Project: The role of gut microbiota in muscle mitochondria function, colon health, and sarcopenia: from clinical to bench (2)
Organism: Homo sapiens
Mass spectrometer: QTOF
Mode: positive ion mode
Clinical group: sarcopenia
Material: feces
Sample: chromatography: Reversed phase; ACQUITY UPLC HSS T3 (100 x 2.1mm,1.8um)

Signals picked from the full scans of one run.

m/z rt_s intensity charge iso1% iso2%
209.128 76 7.5e3 1 11 -
217.155 76 2.7e3 - - -
189.160 76 3.7e3 1 15 -
137.046 77 5.0e3 - - -
185.092 77 4.5e3 1 11 -
189.043 77 3.8e3 - - -
121.064 78 2.6e3 - - -
173.165 79 2.3e3 1 11 -
244.202 80 2.0e4 1 11 -
267.134 80 6.8e3 1 14 -
332.265 80 1.9e3 - - -
289.130 80 1.9e3 1 18 -
284.149 81 3.0e4 1 12 1
145.134 81 5.7e3 - - -
174.123 81 2.4e3 - - -
157.097 81 1.1e4 1 7 -
196.105 81 6.1e3 1 10 -
115.087 81 2.8e3 - - -
227.150 82 5.9e3 1 11 -
240.124 82 2.3e3 - - -
230.103 82 1.8e3 - - -
212.103 82 4.0e3 1 11 -
229.118 84 1.9e3 - - -
86.061 85 2.5e3 - - -
225.121 86 6.3e3 1 8 -
203.139 86 5.7e3 1 10 -
137.046 86 5.3e3 1 7 -
185.129 86 4.5e3 1 11 -
170.075 87 2.2e3 1 16 -
434.189 89 1.2e4 1 16 8
164.118 89 5.9e3 - - -
182.130 90 7.1e5 1 7 -
95.061 90 7.1e4 1 4 -
112.087 90 5.0e4 1 4 -
83.060 90 3.0e3 - - -
152.057 90 2.6e3 - - -
204.111 90 2.0e3 - - -
155.082 91 1.1e4 1 7 -
137.071 91 2.0e3 - - -
227.102 93 2.1e3 - - -
124.024 96 2.6e3 - - -
140.002 96 4.3e3 - - -
157.018 97 2.8e3 - - -
72.938 98 3.3e3 - - -
98.976 98 4.3e4 - - -
173.961 98 9.6e3 1 6 -
180.102 98 2.5e3 - - -
214.988 98 2.3e3 - - -
155.974 99 5.0e3 1 9 -
158.997 99 2.9e3 - - -
196.144 99 9.3e3 1 9 -
114.948 99 7.3e3 1 5 -
199.108 100 5.7e3 1 10 -
481.188 101 2.1e3 1 20 -
145.134 101 2.9e3 - - -
267.134 101 2.1e3 - - -
107.049 102 2.1e3 - - -
268.104 102 1.3e4 1 10 -
206.093 102 3.0e3 - - -
170.996 103 7.3e3 1 6 -
224.103 103 4.5e3 - - -
303.038 103 3.6e3 - - -
245.982 103 3.5e3 1 8 -
136.062 103 3.0e3 - - -
318.003 103 1.8e3 1 28 -
236.128 103 4.6e3 - - -
285.155 103 2.5e3 - - -
238.143 104 5.5e3 1 18 -
152.986 104 3.1e3 - - -
318.111 105 2.8e3 1 18 -
255.084 106 2.1e3 1 18 -
195.111 106 9.0e3 - - -
266.139 106 2.6e3 - - -
244.202 106 2.5e3 1 14 -
131.118 107 5.6e3 1 7 -
88.076 107 2.0e3 - - -
114.092 107 3.8e3 - - -
345.286 107 3.6e3 1 19 -
173.166 108 3.2e5 1 6 -
86.097 108 2.4e4 1 4 -
156.139 108 1.2e4 1 8 -
136.062 108 3.2e3 - - -
103.123 108 2.2e3 - - -
252.110 108 4.4e3 - - -
120.081 109 7.1e4 1 6 -
166.087 109 4.7e4 1 6 1
103.054 109 6.1e3 1 7 -
223.144 109 2.7e3 1 17 -
131.049 109 2.5e3 - - -
227.102 110 4.9e3 1 9 -
199.108 110 2.3e3 - - -
189.069 111 2.0e3 - - -
167.056 112 6.8e3 - - -
127.050 113 2.3e3 - - -
169.097 113 1.8e4 1 7 -
241.118 113 2.0e3 - - -
281.150 114 1.2e4 1 14 -
171.113 114 2.0e3 - - -
243.134 115 2.8e3 - - -
258.217 116 1.8e3 - - -
198.044 117 1.4e4 1 6 -
100.077 118 5.4e5 1 3 -
122.058 118 1.6e4 1 5 -
242.113 118 6.9e3 1 11 -
297.112 118 3.4e3 - - -
273.029 118 3.0e3 1 11 -
82.065 118 2.3e3 - - -
214.016 118 1.9e3 - - -
199.144 118 4.2e3 1 9 -
213.123 118 2.8e3 - - -
239.137 119 4.5e3 - - -
217.155 119 4.0e3 1 9 -
255.134 119 7.5e3 1 12 -
196.144 120 1.2e4 1 10 -
254.150 120 5.2e3 - - -
263.139 121 2.8e3 1 21 -
279.134 121 2.1e3 - - -
142.123 121 2.3e3 - - -
182.079 122 2.7e4 1 6 -
160.097 122 9.5e3 1 7 -
217.104 122 4.8e3 - - -
231.170 122 4.4e3 1 12 -
195.122 122 2.4e3 - - -
277.191 122 2.2e3 1 20 -
242.100 123 1.9e4 1 7 -
308.197 123 3.2e3 - - -
258.067 123 1.9e3 - - -
220.118 124 3.9e4 1 7 1
203.175 124 1.4e4 1 8 -
185.165 124 3.3e3 - - -
273.191 124 2.0e3 - - -
268.155 127 7.4e5 1 12 1
88.076 127 2.2e4 1 4 -
118.086 127 3.1e3 - - -
311.073 129 2.8e3 1 14 -
231.170 131 7.6e3 1 11 -
203.175 131 5.9e3 1 10 -
452.176 131 2.5e3 1 20 -
224.128 131 5.1e3 - - -
457.131 131 3.7e3 1 15 -
263.139 131 2.2e3 1 18 -
111.044 133 5.4e3 - - -
196.145 133 4.8e5 1 8 -
95.061 133 3.2e4 1 4 -
112.087 133 2.4e4 1 4 -
291.145 133 4.7e3 1 16 -
225.073 133 3.1e3 1 10 -
178.134 133 3.0e3 - - -
83.060 133 2.0e3 - - -
188.066 135 3.1e3 - - -
162.055 136 8.8e3 1 10 -
208.060 136 4.3e3 1 10 -
230.043 136 2.4e3 - - -
187.145 137 1.6e5 1 5 -
209.126 137 8.2e4 1 6 -
145.134 137 3.5e4 1 6 -
86.097 137 1.2e4 1 5 -
128.107 137 9.5e3 1 8 -
395.262 137 6.6e3 1 17 -
225.100 137 2.9e3 1 10 -
275.110 138 1.8e3 - - -
385.110 140 6.7e3 1 15 -
306.118 140 2.3e3 - - -
267.181 140 2.3e3 - - -
197.067 140 1.9e3 - - -
187.180 140 3.2e3 - - -
311.073 140 2.0e3 - - -
210.160 141 3.5e4 1 8 -
192.096 141 5.0e3 - - -
210.129 141 4.6e3 1 10 -
218.139 141 3.1e3 - - -
109.076 141 1.9e3 - - -
193.102 142 2.6e3 1 11 -
245.150 143 7.5e3 1 11 -
267.132 143 6.6e3 1 11 -
261.131 143 2.1e4 1 7 -
239.149 143 1.3e4 1 10 4
188.070 143 3.6e3 1 13 -
231.120 143 2.1e3 - - -
205.097 143 1.9e3 - - -
283.079 143 1.9e3 - - -
277.106 143 1.8e3 1 21 -
231.170 144 3.8e3 1 13 -
264.123 144 2.0e3 - - -
485.126 144 1.8e3 - - -
322.212 145 3.0e3 1 24 -
200.047 146 9.3e3 1 8 25
154.041 146 7.6e3 1 9 30
457.131 146 2.4e3 1 20 -
220.133 147 2.2e3 1 23 -
279.207 147 2.6e3 1 17 -
271.081 148 2.3e3 - - -
293.063 148 1.9e3 - - -
181.072 148 3.0e3 - - -
144.048 149 5.3e3 1 7 -
231.120 149 2.6e3 - - -
187.181 150 2.6e5 1 7 -
86.097 150 1.5e4 1 5 -
170.154 150 6.4e3 1 12 -
385.110 150 4.1e3 1 14 -
380.155 150 2.3e3 1 20 -
100.076 152 9.0e3 1 6 -
196.094 152 2.3e3 - - -
110.060 152 3.3e3 - - -
170.081 152 1.8e3 - - -
230.128 153 3.5e3 - - -
314.207 154 2.2e3 - - -
317.113 154 1.8e3 1 19 -
304.165 156 3.1e3 1 19 -
285.144 156 2.9e3 - - -
310.165 156 2.5e3 - - -
319.135 157 2.2e3 - - -
245.186 157 2.5e3 1 14 -
253.068 158 2.0e4 1 8 -
139.039 158 1.5e4 1 7 -
97.029 158 2.2e3 - - -
269.041 158 1.9e3 - - -
211.108 159 2.1e3 - - -
305.157 160 2.7e4 1 9 2
283.175 160 1.2e4 1 12 3
300.201 160 1.2e4 1 12 -
321.131 160 2.7e3 1 17 -
319.151 161 4.7e3 1 19 -
248.114 161 8.7e3 - - -
322.212 161 1.8e3 1 22 -
325.175 161 1.8e3 1 22 -
128.107 163 2.6e3 - - -
309.180 163 2.3e3 1 18 -
201.160 163 1.0e5 1 6 -
223.142 163 4.0e4 1 7 -
145.134 163 1.2e4 1 6 -
86.097 163 6.5e3 1 5 -
159.150 163 4.3e3 1 10 -
239.115 163 2.1e3 - - -
142.123 163 1.9e3 - - -
215.081 164 2.1e3 - - -
295.201 165 3.5e3 1 20 -
264.134 165 3.6e3 - - -
114.092 166 2.4e3 - - -
210.113 166 3.1e3 - - -
264.159 166 2.2e3 - - -
301.167 166 1.9e3 - - -
281.147 167 4.0e3 1 14 -
259.165 167 3.8e3 1 16 -
144.081 169 4.7e3 1 11 -
233.128 171 2.8e3 1 16 -
245.186 171 2.5e3 1 17 -
221.165 173 4.4e3 1 13 -
344.228 173 1.8e4 1 11 -
349.183 173 1.4e4 1 13 -
327.201 173 4.0e3 1 15 -
307.176 173 2.1e3 1 20 -
365.157 173 2.0e3 1 17 24
293.179 175 7.8e3 2 29 -
264.160 175 5.0e3 - - -
278.174 175 3.1e3 2 34 -
234.133 175 1.2e4 1 11 -
256.116 175 7.0e3 - - -
210.160 176 4.9e4 1 8 -
95.061 176 2.6e3 - - -
112.087 176 1.9e3 - - -
162.055 177 4.7e3 - - -
230.043 177 1.8e3 - - -
208.060 177 1.8e3 - - -
266.175 178 2.6e3 - - -
308.184 179 3.3e3 2 34 -
336.228 179 3.1e3 1 22 -
195.088 179 2.9e3 - - -
245.186 180 1.9e3 - - -
269.149 181 7.8e3 1 10 -
185.129 181 4.6e3 1 9 -
553.151 181 4.1e3 1 20 -
207.111 181 2.2e3 - - -
225.124 182 2.8e4 1 8 -
110.065 182 1.1e4 1 7 -
82.071 182 1.9e3 - - -
299.196 183 2.3e3 - - -
229.097 184 3.4e3 1 15 -
273.218 184 2.1e3 - - -
388.254 184 2.4e4 1 13 2
393.209 184 1.4e4 1 11 -
244.145 184 4.3e3 1 15 -
409.183 184 2.3e3 - - -
231.113 185 8.8e3 1 16 -
158.096 185 5.0e3 1 9 -
185.107 185 2.6e3 1 14 -
371.227 185 2.1e3 - - -
127.007 185 1.9e3 - - -
275.139 185 9.7e3 1 14 -
183.093 188 2.0e3 - - -
215.175 189 5.5e3 - - -
237.157 189 2.3e3 - - -
231.113 190 2.4e3 - - -
266.175 191 1.9e3 - - -
201.196 192 4.4e3 - - -
241.097 194 2.1e3 - - -
432.280 194 3.6e4 1 13 2
437.235 194 1.4e4 1 13 3
292.154 194 5.4e3 1 16 -
158.118 194 2.5e3 - - -
453.209 194 2.4e3 1 24 -
215.175 195 6.5e3 1 13 -
237.157 195 2.9e3 - - -
235.182 199 7.9e5 1 12 1
86.097 199 3.7e4 1 4 -
257.163 199 2.0e3 1 18 -
516.301 200 3.6e3 1 21 -
521.256 200 3.5e3 1 24 -
249.073 201 3.3e3 - - -
149.060 201 3.0e3 - - -
170.118 201 2.4e3 - - -
156.102 201 1.8e3 - - -
188.128 201 1.8e3 - - -
209.081 202 5.6e3 1 15 -
323.110 202 1.2e4 1 12 -
346.212 202 1.0e4 1 17 -
476.306 203 4.2e4 1 13 2
481.262 203 1.7e4 1 13 3
247.058 203 3.1e3 - - -
497.235 203 2.7e3 - - -
163.076 204 6.4e3 1 11 -
321.094 205 1.8e4 1 11 -
560.327 208 8.2e3 1 19 -
565.282 208 5.7e3 1 17 -
323.110 208 9.0e3 1 10 -
209.081 208 6.4e3 1 12 -
249.073 208 3.0e3 - - -
109.065 209 2.5e3 - - -
520.333 211 4.1e4 1 14 2
525.288 211 1.3e4 1 18 3
541.261 211 2.3e3 1 25 -
267.120 211 3.9e3 - - -
146.060 212 3.3e3 1 12 -
351.193 212 1.3e4 1 19 3
321.217 212 5.2e3 - - -
287.114 213 1.8e3 - - -
251.126 213 1.8e3 - - -
193.122 213 1.8e3 - - -
604.353 215 1.3e4 1 21 4
609.308 215 7.0e3 1 20 6
564.359 217 3.3e4 1 16 3
569.314 217 1.2e4 1 17 -
585.287 217 2.0e3 1 27 -
360.228 218 1.9e4 1 17 2
284.164 219 1.9e3 1 21 -
356.185 219 3.9e3 1 27 -
267.134 220 3.4e3 1 13 -
170.117 220 6.0e3 1 9 -
156.102 220 2.5e3 - - -
188.128 220 2.3e3 - - -
138.092 220 2.0e3 - - -
648.379 221 1.6e4 1 24 4
653.334 221 7.8e3 1 24 5
186.113 223 5.8e3 1 9 -
608.385 224 2.3e4 1 20 4
613.340 224 7.8e3 1 20 -
692.405 227 1.8e4 1 21 4
697.360 227 7.6e3 1 24 6
226.144 227 3.6e3 - - -
266.137 227 2.0e3 - - -
350.196 229 3.1e3 - - -
652.411 229 1.6e4 1 23 3
657.365 229 5.4e3 1 22 -
303.170 231 2.8e3 1 24 -
736.431 232 1.1e4 1 26 5
741.386 232 8.3e3 1 27 5
325.162 232 2.4e3 - - -
134.060 233 5.7e3 1 11 -
257.090 233 6.7e3 1 10 -
235.108 234 5.0e3 1 11 -
696.436 234 9.6e3 1 24 -
701.391 234 3.2e3 1 26 -
404.170 236 5.0e3 1 22 -
339.191 236 2.7e3 1 18 14
229.191 236 1.0e4 1 10 -
251.173 236 4.3e3 1 13 -
780.457 237 9.3e3 1 28 6
785.412 237 4.7e3 1 22 -
350.196 238 4.6e3 - - -
740.462 239 6.4e3 1 27 -
325.175 239 4.5e3 1 18 -
347.157 239 2.7e3 1 20 -
745.417 239 2.1e3 1 30 -
824.483 241 6.8e3 1 27 7
829.438 241 2.4e3 1 33 -
784.488 244 3.1e3 1 29 -
562.343 244 2.0e3 2 63 -
146.060 244 1.3e4 1 10 -
130.065 244 2.8e3 - - -
564.820 244 2.0e3 2 55 -
868.508 246 3.5e3 1 34 -
584.356 247 3.3e3 2 51 -
243.091 247 3.1e3 - - -
586.834 247 2.9e3 2 52 -
359.157 248 2.0e3 1 22 -
606.369 250 4.9e3 2 52 -
608.847 250 4.1e3 2 65 -
611.337 251 1.8e3 1 33 -
628.382 253 6.4e3 2 53 -
630.860 253 5.2e3 2 59 -
